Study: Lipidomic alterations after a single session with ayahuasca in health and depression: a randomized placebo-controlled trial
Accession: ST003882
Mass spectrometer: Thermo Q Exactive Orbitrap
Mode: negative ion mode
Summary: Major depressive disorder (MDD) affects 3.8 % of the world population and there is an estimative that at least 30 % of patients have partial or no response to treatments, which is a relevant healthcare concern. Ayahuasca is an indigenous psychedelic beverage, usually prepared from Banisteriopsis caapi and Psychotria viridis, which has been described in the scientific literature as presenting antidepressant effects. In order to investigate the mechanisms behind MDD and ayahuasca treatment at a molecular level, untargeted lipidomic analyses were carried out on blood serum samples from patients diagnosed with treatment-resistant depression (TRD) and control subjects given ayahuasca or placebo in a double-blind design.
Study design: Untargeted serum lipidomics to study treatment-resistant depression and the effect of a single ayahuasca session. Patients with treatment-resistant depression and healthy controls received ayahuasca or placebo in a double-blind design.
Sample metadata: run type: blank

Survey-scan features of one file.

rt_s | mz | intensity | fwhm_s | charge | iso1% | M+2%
361 | 116.0798 | 7.7e4 | 18 | - | - | -
361 | 572.8051 | 7.3e4 | 15 | - | - | -
361 | 169.1235 | 7.3e4 | 16 | - | - | -
361 | 433.2082 | 6.6e4 | 4 | - | - | -
362 | 217.0895 | 1.3e5 | 23 | - | - | -
362 | 364.9282 | 9.0e4 | 50 | - | - | -
363 | 216.9888 | 1.5e5 | 15 | - | - | -
363 | 490.8729 | 8.8e4 | 58 | - | - | -
363 | 333.1556 | 7.3e4 | 7 | - | - | -
363 | 269.1760 | 6.4e4 | 5 | - | - | -
364 | 209.0672 | 7.0e4 | 18 | - | - | -
364 | 375.1662 | 7.5e4 | 9 | - | - | -
364 | 412.8738 | 7.4e4 | 7 | - | - | -
364 | 343.1760 | 6.9e4 | 17 | - | - | -
364 | 157.9941 | 6.5e4 | 27 | - | - | -
366 | 173.0455 | 7.7e4 | 66 | - | - | -
366 | 131.0614 | 5.8e4 | 6 | - | - | -
367 | 142.9097 | 6.5e4 | 31 | - | - | -
367 | 140.9724 | 1.2e5 | 18 | - | - | -
367 | 301.0775 | 7.3e4 | 27 | - | - | -
367 | 371.1704 | 7.0e4 | 15 | - | - | -
367 | 290.9059 | 6.7e4 | 15 | - | - | -
367 | 213.0769 | 6.1e4 | 18 | - | - | -
368 | 141.0112 | 2.5e5 | 18 | - | - | -
368 | 146.9600 | 1.1e5 | 21 | - | - | -
368 | 229.1444 | 7.7e4 | 18 | - | - | -
368 | 435.8610 | 6.9e4 | 5 | - | - | -
369 | 236.9531 | 1.0e5 | 119 | - | - | -
369 | 336.8938 | 8.9e4 | 63 | - | - | -
369 | 445.2435 | 6.4e4 | 58 | - | - | -
370 | 299.1500 | 1.0e5 | 39 | - | - | -
370 | 469.3115 | 7.9e4 | 22 | - | - | -
370 | 406.9361 | 6.9e4 | 18 | - | - | -
370 | 257.1761 | 6.4e4 | 9 | - | - | -
370 | 492.2470 | 5.8e4 | 18 | - | - | -
370 | 141.0219 | 2.3e5 | 86 | - | - | -
370 | 344.9989 | 1.1e5 | 80 | - | - | -
370 | 256.9195 | 1.0e5 | 64 | - | - | -
370 | 614.9845 | 9.9e4 | 58 | - | - | -
370 | 396.1459 | 6.0e4 | 6 | - | - | -
